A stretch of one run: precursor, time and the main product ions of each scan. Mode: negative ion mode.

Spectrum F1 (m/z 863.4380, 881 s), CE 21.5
771.4286 60
579.2000 28
555.2013 100
527.2060 12
511.2125 32
509.1995 13
284.3454 7
163.0319 11
156.8209 7

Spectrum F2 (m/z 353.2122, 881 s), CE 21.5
353.2115 100
264.4543 4
205.6288 4
85.9460 4
72.8663 3
71.1820 4
71.1786 7
71.1751 9
65.6005 3
50.3261 3

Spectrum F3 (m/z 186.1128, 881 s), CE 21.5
186.1128 100
172.0240 2
141.9362 2
125.0958 59
97.0646 2
75.9915 2
55.0166 2
50.0020 2

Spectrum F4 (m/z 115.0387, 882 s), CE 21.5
115.0384 11
99.9243 100
97.9298 10
71.0486 20
70.9784 56
68.9943 67

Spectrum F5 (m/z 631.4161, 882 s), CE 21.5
585.4098 100
466.4758 29
301.8170 31
185.0004 34
67.9903 28
66.8986 32

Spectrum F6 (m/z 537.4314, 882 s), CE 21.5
537.6022 1
537.5674 1
537.4313 100
537.2609 1

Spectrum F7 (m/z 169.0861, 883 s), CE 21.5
169.0860 50
152.8606 5
125.0959 100
125.0597 12
97.0644 10

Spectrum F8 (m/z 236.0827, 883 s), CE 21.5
236.0840 14
178.0400 100
176.0244 63
174.0088 24
155.0654 12
103.9187 24
91.9297 27
66.9728 10

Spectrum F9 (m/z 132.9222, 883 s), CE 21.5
132.9222 20
116.9194 4
115.9194 100
100.9322 7

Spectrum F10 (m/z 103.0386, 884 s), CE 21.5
103.0384 35
100.9247 11
71.0303 43
59.0487 23
57.0331 100

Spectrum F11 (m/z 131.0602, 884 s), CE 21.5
131.0604 100
113.9249 9
113.0234 5
87.0437 25
85.0645 10
59.0121 2
52.0774 3

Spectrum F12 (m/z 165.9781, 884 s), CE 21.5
165.9780 100
134.0056 1
57.9743 1

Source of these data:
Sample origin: Solanum lycopersicum
Mass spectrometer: Thermo Q Exactive Plus Orbitrap
Preparation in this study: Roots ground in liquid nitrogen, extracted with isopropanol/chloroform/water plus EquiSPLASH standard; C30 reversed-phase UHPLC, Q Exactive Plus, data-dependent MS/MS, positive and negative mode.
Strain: Moneymaker
Material: roots
Treatment: control (no waterlogging)
Extract: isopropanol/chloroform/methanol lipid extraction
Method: C30 reversed phase, negative mode
Dataset: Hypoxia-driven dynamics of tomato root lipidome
